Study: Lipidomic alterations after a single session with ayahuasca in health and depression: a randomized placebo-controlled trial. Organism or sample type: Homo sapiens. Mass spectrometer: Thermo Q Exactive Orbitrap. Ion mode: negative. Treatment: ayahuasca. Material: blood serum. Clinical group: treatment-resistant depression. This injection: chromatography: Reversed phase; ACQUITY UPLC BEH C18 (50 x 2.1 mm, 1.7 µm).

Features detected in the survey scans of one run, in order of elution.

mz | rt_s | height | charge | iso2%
841.5898 | 682 | 5.2e5 | 1 | -
980.6054 | 682 | 3.9e5 | - | -
931.6078 | 682 | 2.9e5 | - | -
843.8543 | 682 | 2.8e5 | 1 | -
977.9227 | 682 | 2.0e5 | - | -
377.9671 | 682 | 2.0e5 | - | -
487.2556 | 682 | 1.9e5 | - | -
633.6559 | 683 | 5.2e5 | 1 | -
172.1425 | 683 | 3.4e5 | - | -
477.3252 | 683 | 2.7e5 | - | -
159.1026 | 683 | 2.1e5 | - | -
311.2231 | 683 | 2.0e5 | - | -
194.9888 | 683 | 2.7e5 | - | -
807.6221 | 683 | 2.2e5 | - | -
227.0536 | 683 | 1.9e5 | - | -
171.0664 | 683 | 1.8e5 | - | -
521.5306 | 684 | 3.6e5 | - | -
445.2085 | 684 | 2.1e5 | - | -
523.3311 | 684 | 1.9e5 | - | -
661.6875 | 685 | 3.9e5 | 1 | -
469.0296 | 685 | 2.8e5 | - | -
255.1605 | 685 | 2.2e5 | - | -
206.1551 | 686 | 2.0e5 | - | -
267.2330 | 686 | 1.5e5 | - | -
141.0123 | 686 | 2.7e5 | - | -
543.2841 | 686 | 2.5e5 | - | -
687.3636 | 686 | 2.3e5 | - | -
243.0874 | 686 | 2.2e5 | - | -
885.9001 | 686 | 2.1e5 | - | -
651.2465 | 686 | 2.0e5 | - | -
321.1557 | 686 | 2.0e5 | - | -
627.0187 | 686 | 2.0e5 | - | -
519.1495 | 686 | 1.9e5 | - | -
203.0927 | 686 | 1.7e5 | - | -
211.0978 | 686 | 1.6e5 | - | -
378.9850 | 686 | 1.6e5 | - | -
669.2960 | 687 | 2.9e5 | - | -
204.0001 | 687 | 2.5e5 | - | -
126.0925 | 687 | 2.0e5 | - | -
476.9839 | 687 | 1.9e5 | - | -
675.7025 | 688 | 4.2e5 | 1 | -
470.2795 | 688 | 3.2e5 | - | -
202.9970 | 688 | 2.6e5 | - | -
351.1219 | 688 | 2.3e5 | - | -
517.3017 | 688 | 2.3e5 | - | -
535.5463 | 688 | 2.2e5 | - | -
198.9757 | 688 | 2.1e5 | - | -
301.0780 | 688 | 2.1e5 | - | -
311.1502 | 688 | 1.9e5 | - | -
380.0329 | 688 | 1.7e5 | - | -
475.1749 | 688 | 2.7e5 | - | -
357.2285 | 688 | 2.6e5 | - | -
301.0108 | 688 | 2.3e5 | - | -
423.4212 | 688 | 2.0e5 | - | -
349.1424 | 688 | 2.0e5 | - | -
233.1033 | 688 | 1.9e5 | - | -
216.9183 | 688 | 1.8e5 | - | -
183.0331 | 688 | 1.8e5 | - | -
358.9621 | 689 | 2.7e5 | - | -
315.2542 | 689 | 2.3e5 | - | -
396.1467 | 689 | 2.2e5 | - | -
224.0235 | 689 | 1.9e5 | - | -
299.2231 | 689 | 1.8e5 | - | -
410.1627 | 690 | 2.5e5 | - | -
467.2060 | 690 | 2.5e5 | - | -
670.5741 | 690 | 2.0e5 | - | -
411.1792 | 690 | 1.9e5 | - | -
471.2600 | 690 | 1.8e5 | - | -
373.1507 | 691 | 1.6e5 | - | -
703.7339 | 691 | 3.5e5 | 1 | -
549.5617 | 691 | 3.0e5 | - | -
337.1423 | 691 | 1.9e5 | - | -
369.1919 | 691 | 1.8e5 | - | -
469.1580 | 691 | 1.6e5 | - | -
311.1270 | 691 | 1.5e5 | - | -
264.1607 | 692 | 2.9e5 | - | -
447.2713 | 692 | 2.4e5 | - | -
355.2857 | 692 | 1.9e5 | - | -
282.2522 | 692 | 1.6e5 | - | -
117.0558 | 692 | 1.5e5 | - | -
717.7497 | 693 | 3.5e5 | - | -
238.9897 | 693 | 2.0e5 | - | -
213.0768 | 694 | 2.3e5 | - | -
563.5773 | 694 | 1.6e5 | - | -
276.9589 | 694 | 3.0e5 | - | -
369.1280 | 694 | 2.3e5 | - | -
146.0247 | 694 | 1.6e5 | - | -
495.4419 | 694 | 1.5e5 | - | -
523.2563 | 695 | 2.2e5 | - | -
166.0874 | 695 | 2.2e5 | - | -
377.9669 | 695 | 2.2e5 | - | -
485.3092 | 695 | 2.2e5 | - | -
159.1026 | 695 | 2.1e5 | - | -
413.2544 | 695 | 1.7e5 | - | -
108.9965 | 695 | 1.6e5 | - | -
415.2705 | 695 | 1.6e5 | - | -
745.7807 | 696 | 3.7e5 | - | -
591.3185 | 696 | 2.6e5 | - | -
540.3475 | 696 | 2.5e5 | - | -
351.2520 | 696 | 2.3e5 | - | -
